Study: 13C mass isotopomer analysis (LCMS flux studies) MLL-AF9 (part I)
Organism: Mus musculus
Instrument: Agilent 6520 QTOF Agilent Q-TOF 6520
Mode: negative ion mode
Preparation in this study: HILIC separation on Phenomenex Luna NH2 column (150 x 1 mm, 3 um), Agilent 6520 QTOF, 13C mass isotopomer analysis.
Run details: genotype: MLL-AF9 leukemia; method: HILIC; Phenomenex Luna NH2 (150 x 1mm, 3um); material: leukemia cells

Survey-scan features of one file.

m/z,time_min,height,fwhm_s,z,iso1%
455.132,26.82,4.1e3,11,1,36
679.217,26.82,2.5e3,6,-,-
363.052,26.82,2.4e3,12,1,25
562.123,26.82,2.1e3,7,-,-
791.354,26.82,1.4e3,42,-,-
227.201,26.84,4.3e3,7,-,-
446.020,26.84,2.3e3,12,-,-
458.220,26.84,2.2e3,45,-,-
544.966,26.84,1.6e3,5,-,-
514.288,26.84,1.6e3,41,-,-
680.318,26.84,1.5e3,8,-,-
480.969,26.84,1.5e3,5,-,-
515.279,26.85,4.4e3,58,-,-
663.343,26.85,3.3e3,48,-,-
265.147,26.85,3.2e3,7,-,-
393.030,26.85,2.8e3,14,1,28
358.155,26.85,1.9e3,54,-,-
417.184,26.85,1.3e3,53,-,-
513.293,26.87,3.5e3,53,-,-
697.344,26.87,2.9e3,43,-,-
267.170,26.87,2.6e3,11,-,-
403.046,26.87,2.0e3,15,-,-
445.230,26.87,1.5e3,27,-,-
693.343,26.87,1.4e3,19,-,-
297.151,26.89,3.7e3,5,1,27
353.012,26.89,3.7e3,8,1,29
517.267,26.89,2.6e3,62,1,47
157.122,26.89,2.3e3,76,-,-
303.145,26.89,1.9e3,14,-,-
401.195,26.89,1.7e3,52,-,-
473.253,26.89,1.4e3,35,-,-
490.266,26.89,1.3e3,30,-,-
223.027,26.90,5.1e3,10,-,-
241.216,26.90,3.5e3,9,-,-
279.231,26.90,2.3e3,9,-,-
504.270,26.90,1.7e3,49,-,-
253.217,26.90,1.5e3,9,-,-
474.237,26.90,1.5e3,11,-,-
594.961,26.90,1.3e3,7,-,-
239.058,26.92,4.9e3,10,-,-
306.075,26.92,2.9e3,45,-,-
516.273,26.92,1.6e3,13,-,-
486.249,26.94,2.4e3,62,-,-
502.255,26.94,2.2e3,49,-,-
545.286,26.94,1.7e3,59,1,49
331.918,26.94,1.5e3,21,-,-
467.147,26.97,2.9e3,6,-,-
401.190,26.97,1.8e3,6,-,-
330.080,26.97,1.7e3,20,-,-
422.108,26.97,1.5e3,22,-,-
403.185,26.97,1.4e3,34,-,-
293.178,26.99,3.8e3,12,-,-
488.264,26.99,2.1e3,9,-,-
415.177,26.99,1.8e3,65,-,-
329.092,26.99,1.5e3,22,-,-
500.264,26.99,1.3e3,28,-,-
328.170,26.99,1.3e3,9,-,-
281.247,27.00,5.3e3,11,1,23
249.159,27.00,4.9e3,10,-,-
331.104,27.00,2.7e3,22,-,-
372.134,27.00,1.4e3,60,-,-
317.096,27.00,1.3e3,8,-,-
388.130,27.02,2.2e3,35,-,-
332.916,27.02,1.9e3,20,-,-
274.053,27.02,1.8e3,28,-,-
543.288,27.02,1.6e3,28,-,-
694.956,27.02,1.4e3,9,-,-
516.277,27.02,1.4e3,16,-,-
426.055,27.02,1.4e3,5,-,-
650.139,27.04,3.6e3,22,-,-
423.086,27.04,2.8e3,8,-,-
427.050,27.04,1.9e3,9,-,-
488.270,27.04,1.9e3,18,-,-
174.954,27.04,1.3e3,15,-,-
347.105,27.05,5.0e3,7,1,30
425.058,27.05,4.0e3,10,-,-
463.035,27.05,3.4e3,13,1,28
288.095,27.05,2.5e3,7,-,-
449.036,27.05,2.2e3,8,-,-
424.046,27.05,1.7e3,15,-,-
446.226,27.05,1.5e3,12,-,-
389.122,27.05,1.4e3,12,-,-
274.049,27.07,1.9e3,17,-,-
397.012,27.07,1.7e3,11,-,-
599.313,27.07,1.6e3,9,-,-
652.141,27.07,1.5e3,24,-,-
419.083,27.09,4.1e3,41,1,36
269.247,27.09,3.0e3,12,-,-
307.194,27.09,1.9e3,9,-,-
497.284,27.09,1.7e3,13,-,-
431.181,27.09,1.3e3,63,-,-
271.156,27.10,3.8e3,19,-,-
468.147,27.10,2.0e3,8,-,-
502.101,27.10,1.4e3,11,-,-
391.286,27.10,1.3e3,6,-,-
513.068,27.15,3.3e3,11,1,43
349.084,27.15,2.2e3,12,-,-
587.107,27.19,2.7e3,29,1,58
276.931,27.19,2.1e3,9,-,-
371.089,27.19,1.7e3,12,-,-
